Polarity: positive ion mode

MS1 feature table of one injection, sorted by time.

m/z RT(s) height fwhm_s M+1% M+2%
189.122 172 3.1e1 3 - -
363.160 175 2.4e1 3 - -
475.162 176 6.0e1 3 - -
135.098 176 3.1e1 2 - -
145.928 176 1.4e1 12 - -
319.126 177 5.1e1 5 - -
342.212 177 2.3e1 3 - -
114.968 178 1.3e1 9 - -
130.966 179 4.9e1 6 - -
112.953 179 1.2e1 8 - -
112.014 182 1.3e1 5 - -
298.091 183 4.7e1 3 - -
186.953 183 2.8e1 12 - -
145.925 184 1.6e1 5 - -
141.957 185 4.2e1 14 - -
151.987 185 1.3e1 2 - -
253.114 185 2.8e1 3 - -
158.002 185 1.3e1 4 - -
231.163 186 4.9e1 3 - -
112.956 186 1.2e1 2 - -
229.149 187 3.3e1 4 - -
157.081 188 7.4e1 4 - -
128.950 188 4.6e1 20 - -
135.099 188 2.4e1 4 - -
114.969 190 1.5e1 7 - -
141.955 190 3.9e1 13 - -
157.998 191 1.4e1 5 - -
307.164 194 5.5e1 3 - -
483.040 194 3.9e1 4 - -
420.132 194 2.1e1 3 - -
139.028 194 1.4e1 6 - -
112.953 195 1.6e1 5 - -
111.982 195 1.5e1 9 - -
130.964 196 6.1e1 49 - -
186.958 196 3.0e1 2 - -
145.928 196 1.3e1 7 - -
171.994 197 1.4e1 2 - -
186.950 198 3.4e1 7 - -
420.139 198 2.7e1 3 - -
114.970 199 1.5e1 3 - -
141.959 201 3.5e1 8 - -
112.959 202 1.4e1 9 - -
145.932 202 1.3e1 3 - -
599.147 203 3.7e1 2 - -
117.936 203 1.1e1 4 - -
259.103 204 1.4e1 7 - -
157.999 205 1.8e1 11 - -
111.018 206 3.0e1 30 - -
787.205 208 2.2e1 3 - -
113.962 209 5.8e1 60 - -
114.967 209 1.5e1 3 - -
186.955 211 3.9e1 13 - -
611.149 211 5.0e1 3 - -
436.172 211 2.9e1 4 - -
114.965 212 1.2e1 5 - -
259.110 213 1.5e1 7 - -
334.029 214 5.3e1 3 - -
117.088 214 3.4e1 3 - -
743.204 214 2.1e1 3 - -
112.958 214 1.3e1 4 - -
112.013 215 1.1e1 8 - -
609.084 216 1.5e1 3 - -
1161.274 217 7.6e1 3 - -
681.060 217 2.7e1 3 - -
563.133 217 5.8e1 4 - -
634.043 217 4.2e1 3 41 -
115.966 218 1.3e1 11 - -
186.959 219 2.4e1 4 - -
111.981 219 1.4e1 4 - -
727.198 220 2.1e1 4 - -
467.106 221 4.6e1 4 - -
411.198 221 2.2e1 3 - -
112.957 223 1.5e1 3 - -
141.955 223 4.7e1 15 - -
743.178 224 2.4e1 6 - -
114.969 224 1.9e1 3 - -
111.015 224 2.7e1 7 - -
128.949 225 4.7e1 21 - -
157.999 225 1.7e1 5 - -
110.013 225 1.3e1 5 - -
100.507 226 1.2e1 4 - -
596.144 228 2.7e1 3 - -
461.098 228 1.9e1 2 - -
597.137 228 7.2e1 4 - -
680.051 228 7.1e1 3 70 -
635.056 228 6.7e1 6 - -
1183.253 228 5.5e1 3 - -
338.543 229 3.1e1 7 - -
604.129 229 3.9e1 4 - -
186.955 230 2.9e1 14 - -
113.964 231 5.0e1 6 16 -
130.967 231 3.8e1 4 - -
1161.286 231 5.1e1 4 93 -
141.956 231 4.0e1 14 - -
473.239 231 1.8e1 2 - -
112.011 231 1.2e1 8 - -
1199.197 233 1.9e1 4 - -
599.597 233 1.2e1 3 - -
547.128 233 7.1e1 4 - -
600.583 233 1.5e1 6 - -
209.151 235 7.7e1 3 - -
627.148 235 4.1e1 5 - -
447.078 236 2.4e1 3 - -
663.054 236 2.1e1 5 - -
609.132 236 6.9e1 3 - -
1275.194 236 6.4e1 3 - -
662.065 236 1.6e1 4 - -
515.133 237 6.3e1 3 32 -
186.958 237 3.1e1 12 - -
154.990 237 1.4e1 6 - -
640.264 238 1.7e1 5 47 -
102.008 238 1.3e1 4 - -
728.197 239 2.8e1 2 - -
112.016 239 1.5e1 5 - -
422.153 239 3.6e1 3 - -
596.162 240 2.7e1 3 - -
111.982 240 1.4e1 7 - -
130.964 241 6.2e1 29 - -
102.091 241 1.2e1 4 - -
337.051 242 5.3e1 4 - -
157.994 242 1.4e1 4 - -
209.149 242 5.2e1 3 - -
442.123 242 4.3e1 2 - -
659.070 244 2.3e1 3 50 -
901.124 244 1.9e1 2 - -
665.068 244 6.7e1 3 - -
1151.263 244 5.6e1 3 - -
1185.191 244 3.2e1 2 - -
416.223 245 1.5e1 4 - -
435.007 246 2.1e1 3 - -
613.150 246 1.1e1 7 - -
434.011 246 6.4e1 4 - -
431.091 247 3.4e1 3 - -
141.959 247 3.4e1 6 - -
151.032 248 3.1e1 4 - -
151.036 248 2.8e1 3 - -
309.968 248 1.4e1 3 - -
618.053 250 6.1e1 4 - -
548.144 250 3.9e1 3 - -
1183.201 250 2.8e1 3 - -
619.071 251 4.4e1 4 - -
303.138 251 2.3e1 3 - -
664.050 251 2.2e1 4 - -
331.545 251 1.4e1 3 - -
112.014 251 1.4e1 4 - -
181.046 252 4.5e1 3 - -
159.098 252 2.6e1 4 - -
186.953 253 3.3e1 9 - -
598.146 253 2.2e1 3 - -
145.928 253 1.4e1 6 - -
177.056 254 1.9e1 4 - -
114.967 255 1.2e1 7 - -
141.957 255 4.5e1 31 - -
651.061 257 3.4e1 5 - -
341.138 257 2.3e1 2 - -
558.256 257 1.5e1 3 - -
1213.257 257 1.5e1 3 - -
1211.277 258 2.7e1 2 - -
325.035 258 2.4e1 3 - -
533.152 258 1.8e1 4 - -
633.101 258 1.7e1 4 - -
326.042 258 1.3e1 2 - -
536.222 258 3.5e1 4 - -
449.105 258 2.9e1 5 - -
552.303 258 2.4e1 4 - -
529.045 258 2.2e1 4 - -
100.507 259 1.2e1 7 - -
111.017 260 4.0e1 21 - -
787.208 260 1.1e1 4 - -
186.952 262 3.8e1 4 - -
612.155 262 1.4e1 4 - -
115.966 262 1.3e1 7 - -
179.068 263 6.7e1 3 - -
112.957 263 1.2e1 5 - -
810.098 264 6.6e1 3 - -
197.076 264 3.9e1 2 - -
105.032 264 3.3e1 3 - -
202.087 264 2.7e1 4 - -
780.157 264 2.3e1 4 - -
756.185 265 3.9e1 5 - -
345.138 265 1.4e1 2 - -
819.182 265 6.0e1 3 47 -
1303.244 265 2.8e1 3 - -
841.109 266 5.3e1 3 - -
809.180 266 4.6e1 4 - -
840.108 266 3.5e1 3 - -
801.171 266 3.2e1 4 - -
665.088 266 2.0e1 3 - -
340.047 266 1.7e1 4 - -
785.180 266 2.9e1 3 - -
177.049 266 2.2e1 4 - -
219.097 267 3.8e1 3 - -
496.206 269 1.7e1 4 - -
128.950 270 5.6e1 26 - -
154.990 270 1.7e1 3 - -
737.396 270 1.5e1 3 - -
736.741 270 2.2e1 3 - -
110.014 270 1.1e1 8 - -
111.017 271 4.4e1 24 - -
111.980 271 2.5e1 3 - -
